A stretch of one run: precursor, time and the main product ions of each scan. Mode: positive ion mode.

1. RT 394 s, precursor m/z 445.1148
# m/z	Abund
73.0122	2937
91.0258	1286
147.0411	2502
149.0208	6288
167.0332	7426
225.0258	6845
226.0257	1411
324.9758	2259
341.0077	4013
342.0092	1248
342.9888	3200
359.0198	9999
360.0191	3086
361.0167	2053

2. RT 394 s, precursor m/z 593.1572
# m/z	Abund
73.0120	1857
149.0203	2192
167.0335	2727
221.0665	2184
239.0786	5268
266.9840	2922
284.9969	9496
285.9968	2729
299.0494	6376
300.0495	1809
355.0607	9999
356.0612	3337
357.0592	2397
418.9882	2157

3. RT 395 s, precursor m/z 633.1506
# m/z	Abund
223.0462	1520
225.0303	917
284.9971	1152
285.9976	707
286.9944	1061
299.0496	1388
300.0507	793
301.0481	1208
355.0604	1412
356.0614	1238
357.0587	2866
358.0600	820
361.0174	846
633.1501	9999

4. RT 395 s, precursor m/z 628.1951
# m/z	Abund
223.0462	5278
224.0471	1240
225.0262	3379
266.9854	1315
281.0376	1438
284.9969	4907
285.9965	1308
299.0497	5761
300.0505	1697
355.0608	9999
356.0613	3706
357.0591	2115
359.0195	2763
371.0930	1561

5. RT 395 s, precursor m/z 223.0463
# m/z	Abund
73.0114	402
151.0006	574
169.0124	931
190.9809	6249
191.9807	658
192.9792	408
196.9557	600
207.0136	5722
208.0146	531
208.9929	9999
209.9936	1129
210.9908	869
214.9690	500

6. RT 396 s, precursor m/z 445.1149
# m/z	Abund
73.0123	3769
91.0250	1133
147.0409	2885
149.0209	6957
167.0332	6977
225.0260	7397
226.0264	1836
299.0500	1296
324.9767	1828
341.0076	3977
342.9879	2964
359.0186	9999
360.0187	3296
361.0173	2297

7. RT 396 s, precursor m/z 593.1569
# m/z	Abund
73.0124	1770
149.0204	2412
167.0329	3051
221.0662	2280
239.0791	4921
266.9854	2993
281.0385	1532
284.9968	9457
285.9959	2607
299.0496	5683
355.0606	9999
356.0604	3457
357.0563	1881
418.9885	1821

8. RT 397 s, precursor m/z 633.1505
# m/z	Abund
223.0463	1623
225.0297	994
284.9973	1278
285.9973	726
286.9949	1286
299.0503	1489
300.0500	904
301.0478	1496
355.0602	1774
356.0612	1516
357.0590	3230
358.0589	1012
361.0173	898
633.1498	9999

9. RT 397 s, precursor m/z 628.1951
# m/z	Abund
223.0462	5029
224.0468	1203
225.0260	3361
266.9848	1299
281.0374	1443
284.9967	4892
285.9969	1225
299.0499	5766
300.0506	1562
355.0605	9999
356.0613	3877
357.0589	1990
359.0201	2717
371.0924	1564

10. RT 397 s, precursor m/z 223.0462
# m/z	Abund
73.0123	718
151.0008	542
169.0120	1116
189.0017	446
190.9811	6742
191.9816	511
196.9542	596
207.0132	5839
208.0130	616
208.9932	9999
209.9940	1048
210.9902	978
214.9686	545

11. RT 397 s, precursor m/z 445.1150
# m/z	Abund
73.0119	4470
147.0417	3442
149.0206	6738
150.0230	1435
167.0337	6723
225.0259	6547
226.0302	1693
299.0518	1965
324.9745	2073
341.0090	3610
342.9872	2871
359.0194	9999
360.0193	2289
361.0144	1744

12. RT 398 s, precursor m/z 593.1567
# m/z	Abund
73.0117	3137
149.0206	2134
167.0324	3576
221.0681	2218
239.0791	5600
266.9850	2973
284.9963	9999
285.9977	3134
299.0500	7353
310.2985	4921
355.0602	9169
356.0612	3191
357.0578	1872
418.9894	2347

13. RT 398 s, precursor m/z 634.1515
# m/z	Abund
223.0470	1009
224.0470	947
225.0284	1118
225.0416	1117
284.9980	1089
285.9947	817
286.9944	813
300.0508	795
301.0480	1063
355.0620	730
356.0610	986
357.0590	2042
358.0597	1334
634.1511	9999

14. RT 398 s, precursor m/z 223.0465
# m/z	Abund
180.9590	771
190.9806	5385
191.9789	881
207.0135	4484
208.9935	9999
209.9965	821
210.9914	1231
212.9832	671

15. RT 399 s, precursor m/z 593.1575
# m/z	Abund
149.0191	1422
167.0361	1304
221.0633	707
284.9940	1359
299.0465	1413
300.0512	699
309.3136	2003
310.2996	9999
311.3038	1980
312.3019	723
327.3230	2805
355.0624	2090
359.0158	676
419.0028	691

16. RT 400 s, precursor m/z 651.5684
# m/z	Abund
115.0586	9999
116.0438	1280
159.0539	1148
237.2067	998
239.0799	770
283.2511	761
333.2802	1636
351.2908	6957
352.2794	3960
353.2788	1066
369.3028	4575
370.3034	1175
387.3136	1271
651.5664	4665

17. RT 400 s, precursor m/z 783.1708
# m/z	Abund
194.9840	748
223.0486	544
284.9974	386
299.0518	462
300.0492	355
301.0485	687
355.0604	760
356.0629	956
357.0578	1437
359.0235	372
429.0799	305
431.0834	386
593.5510	301
783.1685	9999

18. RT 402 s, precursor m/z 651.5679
# m/z	Abund
115.0584	9999
116.0417	1369
159.0542	1099
237.2044	924
311.2836	766
333.2776	970
351.2922	5102
352.2776	3342
353.2829	949
369.3019	4653
370.3056	1356
387.3126	745
633.5605	803
651.5670	3962

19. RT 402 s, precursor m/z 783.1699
# m/z	Abund
194.9836	1016
223.0459	687
284.9965	396
286.0009	381
299.0496	707
300.0505	360
355.0620	1143
356.0614	766
357.0584	923
360.0204	359
361.0163	368
551.5034	357
781.2005	475
783.1693	9999

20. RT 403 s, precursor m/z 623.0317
# m/z	Abund
289.9312	754
331.9435	1193
351.9500	1022
393.9636	2550
413.9704	1489
415.9661	1366
455.9828	2177
457.9788	644
475.9898	2058
477.9855	3675
540.0040	9999
541.0062	903
558.0147	3255
623.0317	8927

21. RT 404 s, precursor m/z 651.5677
# m/z	Abund
70.0303	1512
115.0581	9999
116.0427	1728
133.0718	681
283.2493	864
333.2794	1678
351.2902	4968
352.2835	3281
369.3022	4653
370.3071	1765
387.3176	1495
397.3356	993
398.3426	777
651.5685	4440

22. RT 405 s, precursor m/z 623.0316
# m/z	Abund
289.9309	784
331.9441	1129
351.9510	991
393.9633	2761
413.9703	1507
415.9662	1294
455.9818	2141
457.9779	726
475.9903	2462
477.9847	4008
540.0034	9999
541.0054	956
558.0156	3436
623.0316	9642

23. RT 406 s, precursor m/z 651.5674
# m/z	Abund
115.0582	9999
116.0428	1614
133.0704	847
159.0534	974
237.2052	1680
333.2786	2268
351.2912	7958
352.2836	2414
353.2856	1162
369.3025	6205
370.3007	1557
387.3131	1689
397.3350	2278
651.5667	5214

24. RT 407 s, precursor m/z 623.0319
# m/z	Abund
289.9296	716
331.9436	1202
351.9510	924
393.9638	2252
413.9709	1565
415.9662	1324
455.9837	2037
457.9795	663
475.9891	2254
477.9859	4086
540.0038	9999
541.0054	937
558.0155	3267
623.0320	9707

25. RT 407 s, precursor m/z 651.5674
# m/z	Abund
70.0307	1302
115.0576	9999
116.0416	1562
237.2028	857
305.2844	778
333.2815	1277
351.2909	4855
352.2781	2815
353.2813	1030
369.3029	4445
370.3045	1722
387.3143	1105
397.3355	1109
651.5634	3759

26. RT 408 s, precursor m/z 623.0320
# m/z	Abund
289.9288	710
331.9435	1250
351.9510	825
393.9634	2352
413.9698	1401
415.9662	1373
455.9819	1916
457.9788	528
475.9898	2248
477.9849	4017
540.0037	9999
541.0054	1065
558.0152	3126
623.0313	9671

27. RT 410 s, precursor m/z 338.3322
# m/z	Abund
69.0345	4206
83.0530	5292
93.0387	5776
95.0546	6669
97.0339	4189
97.0704	9193
107.0561	6318
111.0512	4179
114.0628	4318
121.0739	6855
135.0905	9999
149.1083	5273
303.2911	3964
338.3320	5000

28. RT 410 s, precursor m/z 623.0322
# m/z	Abund
289.9301	709
331.9438	1241
351.9490	694
393.9632	2333
413.9704	1459
415.9671	1477
455.9832	2048
457.9791	663
475.9901	2330
477.9846	3589
540.0040	9999
541.0074	983
558.0153	3360
623.0316	9110

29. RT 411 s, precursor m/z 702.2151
# m/z	Abund
223.0463	4250
225.0258	2037
281.0379	1278
284.9964	3232
299.0496	5136
300.0501	1411
341.0080	1317
355.0606	9999
356.0613	3764
357.0587	2088
359.0192	5034
360.0194	1557
371.0923	2190
429.0824	2086

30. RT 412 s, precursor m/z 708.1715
# m/z	Abund
223.0457	688
225.0402	445
284.9972	456
286.9939	478
299.0503	629
300.0510	505
301.0475	686
355.0612	738
356.0617	946
357.0588	1591
358.0591	926
360.0200	446
361.0166	727
708.1708	9999

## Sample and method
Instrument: impact HD
Run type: pooled QC
Data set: Human Skin Microbiome Isolates
Tags: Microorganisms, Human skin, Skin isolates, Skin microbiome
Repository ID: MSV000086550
